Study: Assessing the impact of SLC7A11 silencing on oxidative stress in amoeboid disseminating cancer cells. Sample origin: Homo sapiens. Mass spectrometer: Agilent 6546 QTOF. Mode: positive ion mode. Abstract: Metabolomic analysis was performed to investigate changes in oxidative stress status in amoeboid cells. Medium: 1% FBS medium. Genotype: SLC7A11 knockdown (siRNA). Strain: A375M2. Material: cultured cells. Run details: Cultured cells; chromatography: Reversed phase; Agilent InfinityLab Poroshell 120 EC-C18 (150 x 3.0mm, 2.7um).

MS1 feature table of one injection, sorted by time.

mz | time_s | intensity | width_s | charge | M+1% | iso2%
453.316 | 255 | 9.0e3 | 9 | - | - | -
370.103 | 255 | 8.9e3 | 14 | - | - | -
489.094 | 255 | 8.3e3 | 5 | - | - | -
215.101 | 255 | 8.1e3 | 8 | - | - | -
209.058 | 255 | 7.6e3 | 8 | - | - | -
235.074 | 255 | 7.1e3 | 6 | - | - | -
678.888 | 255 | 5.7e3 | 8 | - | - | -
173.091 | 255 | 4.7e3 | 9 | - | - | -
684.907 | 255 | 4.6e3 | 9 | - | - | -
451.147 | 255 | 4.5e3 | 7 | - | - | -
245.050 | 256 | 2.1e4 | 8 | - | - | -
101.070 | 256 | 1.3e4 | 11 | - | - | -
181.096 | 256 | 7.1e3 | 11 | - | - | -
452.943 | 256 | 5.4e3 | 8 | - | - | -
399.018 | 256 | 4.6e3 | 9 | - | - | -
414.996 | 257 | 1.7e4 | 9 | 1 | 12 | -
143.117 | 257 | 1.1e4 | 14 | - | - | -
239.033 | 257 | 9.6e3 | 8 | - | - | -
239.041 | 257 | 6.8e3 | 9 | - | - | -
237.083 | 257 | 6.5e3 | 10 | - | - | -
100.075 | 257 | 4.5e3 | 12 | - | - | -
143.081 | 258 | 1.4e4 | 11 | 1 | 12 | -
153.101 | 258 | 7.8e3 | 11 | - | - | -
372.870 | 258 | 7.6e3 | 12 | - | - | -
436.976 | 258 | 7.4e3 | 9 | - | - | -
100.039 | 258 | 5.6e3 | 12 | - | - | -
366.039 | 260 | 1.5e4 | 14 | 1 | 16 | -
322.075 | 260 | 1.2e4 | 11 | 1 | 16 | -
360.024 | 260 | 1.1e4 | 18 | - | - | -
194.044 | 260 | 8.1e3 | 17 | - | - | -
535.985 | 261 | 1.8e4 | 14 | 1 | 18 | -
520.011 | 261 | 4.6e3 | 15 | - | - | -
557.966 | 262 | 8.3e3 | 17 | - | - | -
304.065 | 262 | 6.4e3 | 13 | - | - | -
711.949 | 262 | 5.7e3 | 13 | - | - | -
579.947 | 262 | 5.0e3 | 20 | - | - | -
240.049 | 262 | 4.9e3 | 17 | - | - | -
212.053 | 263 | 1.7e4 | 13 | - | - | -
276.070 | 263 | 5.1e3 | 10 | - | - | -
258.059 | 263 | 4.7e3 | 20 | - | - | -
148.060 | 263 | 4.6e3 | 30 | - | - | -
396.885 | 264 | 7.2e3 | 5 | - | - | -
542.001 | 264 | 6.8e3 | 15 | - | - | -
563.982 | 265 | 5.9e3 | 16 | - | - | -
136.930 | 266 | 1.2e4 | 47 | - | - | -
403.980 | 266 | 4.6e3 | 14 | - | - | -
588.822 | 267 | 8.1e3 | 20 | - | - | -
236.909 | 267 | 7.1e3 | 37 | - | - | -
396.894 | 271 | 8.9e3 | 48 | - | - | -
102.942 | 271 | 7.1e3 | 85 | - | - | -
199.940 | 276 | 5.6e3 | 113 | - | - | -
557.967 | 276 | 4.5e3 | 12 | - | - | -
231.096 | 280 | 5.6e3 | 41 | - | - | -
434.843 | 282 | 1.9e4 | 177 | - | - | -
129.138 | 282 | 8.1e3 | 26 | - | - | -
200.928 | 282 | 8.0e3 | 144 | - | - | -
253.078 | 283 | 9.5e3 | 42 | 1 | 20 | -
417.971 | 285 | 5.1e3 | 31 | - | - | -
117.057 | 285 | 4.8e3 | 22 | - | - | -
395.990 | 286 | 8.7e3 | 31 | 1 | 20 | -
654.772 | 286 | 6.0e3 | 8 | - | - | -
204.062 | 287 | 9.6e3 | 28 | - | - | -
226.044 | 287 | 5.6e3 | 27 | - | - | -
136.083 | 288 | 1.8e4 | 32 | 1 | 13 | 13
456.826 | 288 | 1.1e4 | 178 | - | - | -
109.064 | 288 | 8.1e3 | 33 | - | - | -
959.960 | 288 | 5.7e3 | 38 | - | - | -
107.049 | 289 | 1.4e4 | 31 | 1 | 14 | -
103.054 | 289 | 1.4e4 | 25 | - | - | -
123.051 | 290 | 1.2e4 | 34 | - | - | -
118.065 | 290 | 1.1e4 | 31 | - | - | -
137.059 | 290 | 9.0e3 | 32 | 1 | 14 | -
374.915 | 290 | 8.7e3 | 76 | - | - | -
119.056 | 290 | 6.5e3 | 30 | - | - | -
121.064 | 292 | 1.7e4 | 34 | - | - | -
124.047 | 292 | 1.5e4 | 28 | - | - | -
654.767 | 292 | 4.9e3 | 73 | - | - | -
304.886 | 294 | 4.8e3 | 31 | - | - | -
632.786 | 295 | 7.7e3 | 100 | - | - | -
302.891 | 296 | 7.2e3 | 158 | - | - | -
406.852 | 296 | 5.1e3 | 73 | - | - | -
136.061 | 297 | 1.5e4 | 5 | - | - | -
484.274 | 297 | 1.4e4 | 4 | 1 | 24 | -
348.069 | 297 | 6.2e3 | 4 | - | - | -
152.056 | 297 | 5.3e3 | 6 | - | - | -
105.044 | 298 | 1.4e4 | 30 | - | - | -
198.962 | 298 | 5.2e3 | 24 | - | - | -
112.050 | 298 | 5.2e3 | 31 | - | - | -
304.948 | 300 | 1.2e4 | 8 | - | - | -
588.823 | 301 | 1.2e4 | 214 | - | - | -
342.895 | 301 | 1.0e4 | 8 | - | - | -
128.985 | 301 | 5.8e3 | 6 | - | - | -
288.972 | 301 | 5.7e3 | 7 | - | - | -
348.912 | 301 | 5.3e3 | 8 | - | - | -
326.930 | 302 | 1.2e4 | 10 | - | - | -
236.909 | 303 | 5.4e3 | 12 | - | - | -
198.037 | 304 | 1.3e4 | 6 | - | - | -
389.964 | 304 | 1.1e4 | 8 | - | - | -
396.886 | 304 | 7.9e3 | 65 | - | - | -
411.946 | 304 | 4.6e3 | 8 | - | - | -
104.106 | 305 | 5.4e3 | 29 | - | - | -
100.963 | 305 | 4.7e3 | 51 | - | - | -
150.055 | 306 | 8.1e3 | 16 | - | - | -
214.927 | 307 | 1.8e4 | 4 | - | - | -
215.921 | 307 | 4.8e3 | 108 | - | - | -
610.805 | 309 | 9.3e3 | 179 | - | - | -
144.101 | 310 | 9.5e3 | 9 | - | - | -
145.049 | 310 | 8.8e3 | 9 | - | - | -
224.885 | 310 | 5.0e3 | 10 | - | - | -
196.916 | 312 | 1.3e4 | 80 | - | - | -
272.159 | 313 | 8.2e3 | 15 | - | - | -
212.879 | 314 | 6.2e3 | 20 | - | - | -
104.052 | 314 | 5.9e3 | 10 | - | - | -
830.729 | 314 | 5.1e3 | 30 | - | - | -
198.961 | 315 | 5.3e3 | 5 | - | - | -
209.127 | 315 | 5.2e3 | 18 | - | - | -
352.933 | 315 | 5.0e3 | 140 | - | - | -
372.870 | 316 | 1.2e4 | 150 | - | - | -
410.817 | 316 | 8.3e3 | 130 | - | - | -
133.031 | 316 | 6.8e3 | 12 | - | - | -
396.873 | 316 | 6.1e3 | 11 | - | - | -
572.856 | 316 | 5.0e3 | 69 | - | - | -
396.897 | 317 | 6.7e3 | 16 | - | - | -
552.855 | 317 | 4.8e3 | 128 | - | - | -
110.975 | 318 | 2.1e4 | 13 | - | - | -
352.908 | 318 | 1.5e4 | 16 | - | - | -
102.054 | 318 | 5.1e3 | 11 | - | - | -
786.766 | 318 | 4.9e3 | 43 | - | - | -
154.964 | 319 | 2.2e4 | 12 | - | - | -
169.096 | 319 | 1.2e4 | 83 | - | - | -
270.975 | 319 | 5.8e3 | 8 | - | - | -
368.875 | 320 | 1.9e4 | 14 | - | - | -
126.936 | 320 | 1.2e4 | 32 | - | - | -
352.897 | 320 | 1.2e4 | 15 | 1 | 18 | 18
314.950 | 320 | 8.2e3 | 13 | 1 | 35 | 30
786.762 | 320 | 4.6e3 | 58 | - | - | -
136.024 | 321 | 7.3e3 | 12 | - | - | -
321.873 | 321 | 5.1e3 | 15 | - | - | -
590.802 | 321 | 4.9e3 | 121 | - | - | -
550.867 | 321 | 4.7e3 | 109 | - | - | -
544.837 | 321 | 4.7e3 | 14 | - | - | -
270.874 | 322 | 4.9e3 | 20 | - | - | -
572.837 | 322 | 4.8e3 | 19 | - | - | -
376.892 | 323 | 1.3e4 | 230 | - | - | -
922.005 | 323 | 1.2e4 | 144 | 1 | 31 | -
252.864 | 323 | 6.8e3 | 68 | - | - | -
209.101 | 324 | 7.3e3 | 36 | - | - | -
236.909 | 324 | 5.2e3 | 10 | - | - | -
121.050 | 325 | 1.5e4 | 68 | - | - | -
376.902 | 325 | 5.7e3 | 6 | - | - | -
802.732 | 325 | 4.9e3 | 51 | - | - | -
140.949 | 326 | 1.2e4 | 158 | - | - | -
255.107 | 326 | 6.7e3 | 47 | - | - | -
780.752 | 326 | 4.8e3 | 124 | - | - | -
272.134 | 326 | 4.7e3 | 18 | - | - | -
252.143 | 328 | 1.1e4 | 132 | - | - | -
802.731 | 329 | 5.2e3 | 83 | - | - | -
123.055 | 333 | 1.6e4 | 36 | - | - | -
450.809 | 333 | 1.1e4 | 155 | - | - | -
278.905 | 335 | 6.4e3 | 88 | - | - | -
418.881 | 335 | 6.4e3 | 17 | - | - | -
414.849 | 335 | 4.9e3 | 74 | - | - | -
414.839 | 336 | 8.1e3 | 154 | - | - | -
664.113 | 336 | 6.4e3 | 39 | 1 | 29 | -
764.785 | 336 | 4.9e3 | 98 | - | - | -
626.770 | 338 | 7.6e3 | 149 | - | - | -
396.885 | 338 | 7.3e3 | 22 | - | - | -
648.753 | 338 | 5.8e3 | 152 | - | - | -
654.768 | 339 | 5.3e3 | 48 | - | - | -
158.968 | 340 | 8.1e3 | 183 | - | - | -
236.909 | 340 | 6.7e3 | 10 | - | - | -
200.900 | 340 | 5.4e3 | 40 | - | - | -
233.890 | 341 | 7.0e3 | 67 | - | - | -
214.927 | 342 | 1.9e4 | 22 | - | - | -
294.117 | 342 | 8.2e3 | 7 | - | - | -
152.037 | 342 | 8.0e3 | 12 | - | - | -
348.122 | 342 | 6.2e3 | 6 | - | - | -
418.869 | 342 | 5.8e3 | 15 | - | - | -
117.931 | 343 | 1.5e4 | 135 | - | - | -
271.211 | 343 | 1.1e4 | 18 | - | - | -
396.897 | 343 | 8.1e3 | 22 | - | - | -
218.910 | 343 | 6.9e3 | 158 | - | - | -
200.937 | 343 | 6.1e3 | 157 | - | - | -
273.050 | 344 | 2.3e4 | 14 | 1 | 14 | 11
295.032 | 344 | 1.4e4 | 17 | - | - | -
464.978 | 344 | 1.0e4 | 17 | 1 | 25 | -
273.038 | 344 | 8.6e3 | 17 | 1 | 29 | 28
376.904 | 344 | 5.9e3 | 5 | - | - | -
223.073 | 344 | 5.0e3 | 14 | - | - | -
218.889 | 345 | 1.1e4 | 180 | - | - | -
604.790 | 345 | 1.0e4 | 143 | - | - | -
420.855 | 345 | 4.5e3 | 29 | - | - | -
289.015 | 346 | 2.2e4 | 18 | 1 | 13 | -
566.843 | 347 | 1.6e4 | 153 | - | - | -
112.112 | 347 | 5.9e3 | 37 | - | - | -
510.825 | 347 | 4.6e3 | 64 | - | - | -
959.960 | 348 | 5.6e3 | 38 | 1 | 29 | -
406.852 | 348 | 4.5e3 | 86 | - | - | -
258.881 | 349 | 9.3e3 | 157 | - | - | -
197.923 | 350 | 5.6e3 | 54 | - | - | -
